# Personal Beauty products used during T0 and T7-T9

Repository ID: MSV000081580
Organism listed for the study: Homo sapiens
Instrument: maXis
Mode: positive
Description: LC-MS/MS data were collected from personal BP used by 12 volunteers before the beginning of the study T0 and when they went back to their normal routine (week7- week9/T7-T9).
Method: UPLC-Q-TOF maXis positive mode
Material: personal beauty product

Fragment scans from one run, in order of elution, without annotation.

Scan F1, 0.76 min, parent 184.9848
```
179.979	4912
163.965	2400
161.968	10000
160.970	3103
143.958	6753
142.959	5474
141.957	3745
116.972	4272
115.965	2384
114.958	2527
```

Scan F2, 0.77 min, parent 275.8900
```
270.900	3555
254.889	3933
253.881	10000
251.879	6729
243.885	3696
233.130	3223
229.993	2939
216.149	2891
197.900	3838
196.879	3413
```

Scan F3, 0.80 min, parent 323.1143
```
323.114	7236
278.082	4146
220.040	2018
207.031	10000
206.023	2522
189.020	3684
187.001	4561
147.980	3201
145.965	2742
130.981	3772
```

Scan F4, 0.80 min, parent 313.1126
```
313.113	10000
293.157	1688
256.068	1882
255.068	2944
215.039	5283
198.026	1206
197.029	2292
156.997	1061
156.001	1448
154.981	1278
```

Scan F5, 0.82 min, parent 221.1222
```
177.054	635
155.075	455
154.075	10000
149.024	485
134.059	312
133.017	408
125.053	450
114.041	410
105.036	1078
96.033	268
```

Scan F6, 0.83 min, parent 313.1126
```
313.111	10000
293.155	2319
255.070	2776
215.037	4727
214.041	1743
197.030	3958
179.013	1462
171.012	1683
156.998	1802
142.982	2822
```

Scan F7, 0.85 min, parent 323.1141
```
323.114	9883
278.083	2363
224.035	1862
220.036	2244
207.031	10000
189.021	2529
187.003	1837
161.997	2052
130.978	2196
116.961	1766
```

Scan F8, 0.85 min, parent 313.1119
```
313.113	10000
293.154	2494
255.071	1625
254.072	1247
237.063	877
215.038	3120
213.044	869
198.029	1307
197.028	3750
156.999	938
```

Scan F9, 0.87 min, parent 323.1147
```
323.113	10000
278.077	1831
220.042	1799
207.030	7007
205.016	1799
189.018	1417
187.006	2277
171.065	1433
148.988	2070
130.980	1465
```

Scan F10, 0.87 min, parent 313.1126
```
313.112	10000
294.163	1578
293.152	2734
255.070	3811
215.039	2998
197.027	3296
195.031	1041
172.015	1110
156.995	1670
117.965	1064
```

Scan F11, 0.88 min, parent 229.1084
```
208.032	368
207.033	1049
171.070	438
164.065	368
163.061	845
162.061	10000
161.063	393
149.991	487
148.990	646
133.040	1198
```

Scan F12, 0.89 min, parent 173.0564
```
163.081	804
156.165	418
155.115	146
154.075	10000
134.057	1129
125.056	1338
117.087	564
114.043	1473
106.108	251
105.036	2007
```

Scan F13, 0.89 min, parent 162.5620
```
160.948	1492
148.986	5439
146.970	2150
135.049	2720
134.043	2324
133.040	10000
133.006	1930
130.979	4343
114.986	1754
103.073	2324
```

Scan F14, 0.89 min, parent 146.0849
```
146.085	10000
135.051	2527
126.066	3547
123.068	914
117.059	7256
117.039	2634
115.022	3333
81.892	645
```

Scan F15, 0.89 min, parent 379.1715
```
335.019	2383
246.082	1578
245.109	1578
245.081	1746
243.869	1329
215.142	1689
159.067	1440
158.091	1329
157.084	10000
153.060	1663
```

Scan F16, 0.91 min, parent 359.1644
```
226.995	825
225.997	805
225.068	925
224.996	1421
223.046	716
213.059	626
186.030	616
163.076	765
158.085	1392
157.083	10000
```

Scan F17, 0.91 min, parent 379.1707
```
250.092	1185
245.081	2766
242.920	1235
216.953	1284
159.075	1284
158.867	1013
158.113	1432
158.088	1654
157.081	10000
118.091	1309
```

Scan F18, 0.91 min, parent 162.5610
```
161.006	2500
160.951	3867
148.987	5977
142.047	2734
133.038	10000
130.978	1953
117.089	1875
115.956	2344
114.986	2070
113.024	2188
```

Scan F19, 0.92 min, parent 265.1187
```
231.167	3108
207.075	3738
198.069	3398
188.856	4514
179.045	4612
170.043	10000
154.072	3398
134.062	3108
132.117	3301
105.036	3059
```

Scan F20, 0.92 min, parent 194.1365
```
186.829	3293
176.146	3171
175.140	3232
154.075	3721
136.106	3354
135.103	10000
134.103	3416
133.099	2866
117.092	8657
89.062	3779
```

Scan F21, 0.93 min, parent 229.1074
```
207.032	1047
189.023	479
164.981	491
163.062	764
162.061	10000
161.066	621
155.103	391
134.041	681
133.040	1290
130.977	1095
```

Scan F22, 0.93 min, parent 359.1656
```
323.113	1271
225.074	765
223.047	724
207.031	1776
205.031	901
159.085	956
158.087	1653
158.031	833
157.084	10000
145.962	779
```

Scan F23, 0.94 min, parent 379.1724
```
377.141	3096
261.038	1708
246.080	1780
245.075	2917
244.093	2206
243.082	2064
232.078	1993
158.086	2278
157.083	10000
125.064	2278
```

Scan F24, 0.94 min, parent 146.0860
```
146.085	10000
125.057	3845
117.067	4197
104.044	3845
99.030	3008
```

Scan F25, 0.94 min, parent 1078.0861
```
1063.982	1711
922.046	1913
878.758	1141
845.487	1309
774.928	1309
708.707	1510
672.144	1677
258.983	1376
158.093	2954
157.082	10000
```

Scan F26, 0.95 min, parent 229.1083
```
207.033	1032
189.026	398
164.059	617
163.060	2289
162.061	10000
148.989	381
133.040	1228
130.977	1110
117.093	392
91.054	410
```

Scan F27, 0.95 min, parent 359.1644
```
357.065	537
225.072	992
224.998	1094
224.148	621
207.029	537
206.035	547
158.106	575
158.086	1085
157.083	10000
121.059	630
```

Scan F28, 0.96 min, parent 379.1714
```
377.206	1561
246.909	1085
245.078	1482
243.019	1587
232.084	1243
173.167	1138
159.193	1349
159.137	1058
158.085	1164
157.087	10000
```

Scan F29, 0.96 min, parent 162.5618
```
159.986	3540
148.988	9629
134.036	3230
133.038	8013
132.007	2671
130.979	10000
124.034	3726
123.042	3354
114.988	3416
112.967	3291
```

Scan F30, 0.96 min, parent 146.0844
```
146.086	10000
134.059	5513
117.061	4409
108.054	4487
79.056	5039
```

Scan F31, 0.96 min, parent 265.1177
```
243.063	3496
243.028	3496
237.059	4473
207.079	5283
198.072	9917
187.005	3252
170.042	9106
154.074	10000
117.097	4958
114.043	5610
```

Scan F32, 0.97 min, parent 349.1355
```
333.017	2126
318.100	2307
307.144	2126
273.093	3076
215.072	2307
215.039	4888
209.071	2399
201.170	2126
157.083	10000
117.089	2578
```

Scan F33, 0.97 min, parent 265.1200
```
207.074	9521
198.076	10000
179.048	4399
172.166	4399
170.035	6641
154.075	4480
135.100	5200
117.091	5361
115.005	4399
87.047	4480
```

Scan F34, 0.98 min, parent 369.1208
```
324.115	2365
323.114	10000
307.154	1689
236.035	2185
235.026	2252
221.007	1869
208.031	1802
207.030	4370
205.044	1689
187.002	2140
```

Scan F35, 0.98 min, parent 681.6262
```
614.597	4602
548.015	4443
547.524	10000
540.500	4126
402.920	4841
388.083	5078
309.143	6587
307.138	9365
241.046	5396
154.076	9761
```

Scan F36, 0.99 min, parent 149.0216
```
149.022	10000
135.102	2717
126.055	2788
121.026	1917
114.040	2578
111.046	1917
105.039	2195
```

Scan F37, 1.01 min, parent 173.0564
```
173.056	1927
156.135	570
154.075	10000
143.975	533
134.059	2242
133.016	1261
125.054	909
115.003	728
105.037	643
96.030	1455
```

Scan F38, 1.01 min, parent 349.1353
```
307.144	1691
225.033	2158
215.040	2590
213.106	2446
199.167	1691
186.020	1726
158.086	4102
157.082	10000
154.085	1979
119.085	2302
```

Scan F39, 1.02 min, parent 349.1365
```
318.116	1399
250.061	1786
236.962	1220
217.036	1339
215.041	3630
199.167	1577
158.085	3481
157.083	10000
116.033	1637
80.946	1250
```

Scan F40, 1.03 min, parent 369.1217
```
324.115	2642
323.119	6899
321.126	2500
235.026	10000
207.031	4155
205.041	2642
189.021	7710
157.083	2676
130.979	2571
117.106	2852
```

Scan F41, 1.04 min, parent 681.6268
```
548.033	2008
547.530	5483
250.924	1758
204.867	1967
191.056	2260
173.050	1882
163.079	2678
154.072	10000
153.970	2971
87.027	2637
```

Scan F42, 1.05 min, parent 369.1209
```
324.115	2913
323.114	10000
235.026	4902
234.030	2671
207.030	6772
189.020	4370
165.007	1771
155.078	1650
131.013	1699
130.977	1626
```

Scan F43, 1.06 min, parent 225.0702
```
207.038	5000
179.061	5083
178.054	10000
177.061	5244
161.959	3872
158.072	4919
157.070	5244
150.020	4114
149.024	3792
130.975	3708
```

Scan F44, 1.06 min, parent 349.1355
```
318.111	2390
284.056	2191
251.097	2112
217.043	4023
176.152	2191
159.090	2471
157.084	10000
135.102	2151
121.931	1952
109.096	2072
```

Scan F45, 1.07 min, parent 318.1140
```
318.114	10000
276.081	4419
275.075	4419
239.001	4187
235.028	4187
216.045	4109
216.006	4109
151.096	5117
128.930	4807
89.058	4883
```

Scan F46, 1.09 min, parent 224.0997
```
197.077	1930
178.059	2834
177.053	7095
158.073	1512
157.081	2104
156.070	3601
150.026	3008
149.054	1478
149.023	10000
122.890	1322
```

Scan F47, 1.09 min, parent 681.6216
```
568.090	2345
568.040	2871
556.547	2776
556.118	2727
547.527	5552
453.939	2345
308.155	4451
200.956	2393
174.052	2632
154.074	10000
```

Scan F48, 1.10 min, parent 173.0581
```
156.204	558
155.111	700
154.074	10000
151.028	791
134.056	2109
133.016	1075
125.057	690
105.037	2180
96.030	558
87.029	710
```

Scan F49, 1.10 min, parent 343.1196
```
341.270	7637
324.124	3125
308.151	3403
307.148	3682
227.035	5903
209.067	4097
193.158	10000
175.149	7432
163.073	5068
157.080	3818
```

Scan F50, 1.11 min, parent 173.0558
```
163.084	760
154.098	1069
154.075	10000
149.014	678
134.060	678
133.016	668
125.054	606
114.043	606
105.037	801
96.034	606
```

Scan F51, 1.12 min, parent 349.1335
```
311.135	2166
281.689	2581
253.978	2534
217.047	1752
216.047	1890
215.044	4241
201.088	2212
191.056	1890
157.083	10000
135.100	1936
```

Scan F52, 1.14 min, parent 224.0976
```
179.062	922
178.058	2642
177.055	8584
157.083	1650
156.072	2612
155.081	1775
151.034	894
150.025	3535
149.048	1348
149.022	10000
```

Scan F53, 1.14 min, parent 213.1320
```
213.135	2849
147.083	3743
146.084	10000
133.081	2681
125.863	1676
117.062	2793
99.024	1732
```

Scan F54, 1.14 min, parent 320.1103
```
279.089	4854
224.032	5293
207.033	6689
206.015	4854
205.046	5957
205.020	5220
188.011	4631
147.002	4780
142.978	4707
130.977	10000
```

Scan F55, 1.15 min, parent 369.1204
```
324.120	1885
323.117	10000
235.072	1257
235.025	3501
234.042	1095
208.033	2047
207.031	3950
205.015	1885
190.018	1203
187.003	1113
```

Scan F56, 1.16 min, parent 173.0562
```
173.059	472
154.074	10000
153.993	550
145.072	543
134.059	1046
127.973	479
125.055	432
115.073	495
114.044	825
105.036	1580
```

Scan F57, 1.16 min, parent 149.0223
```
149.023	10000
139.049	1273
137.059	1250
128.056	1436
117.093	1829
115.005	1157
114.040	2522
105.038	3057
98.026	1320
96.879	1898
```

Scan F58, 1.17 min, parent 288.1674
```
222.121	173
221.122	298
191.059	196
157.083	1097
154.075	10000
134.056	225
133.016	205
125.056	302
114.045	235
105.037	213
```

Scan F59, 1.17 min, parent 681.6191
```
614.602	1844
556.533	2671
547.705	1418
547.527	2080
491.035	1678
376.095	1489
319.946	1418
243.025	1395
221.126	1560
154.074	10000
```

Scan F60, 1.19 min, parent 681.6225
```
589.241	2954
557.042	3408
548.023	5635
307.143	4636
163.084	3274
156.075	4182
155.076	2864
154.075	10000
154.013	2546
134.064	3181
```
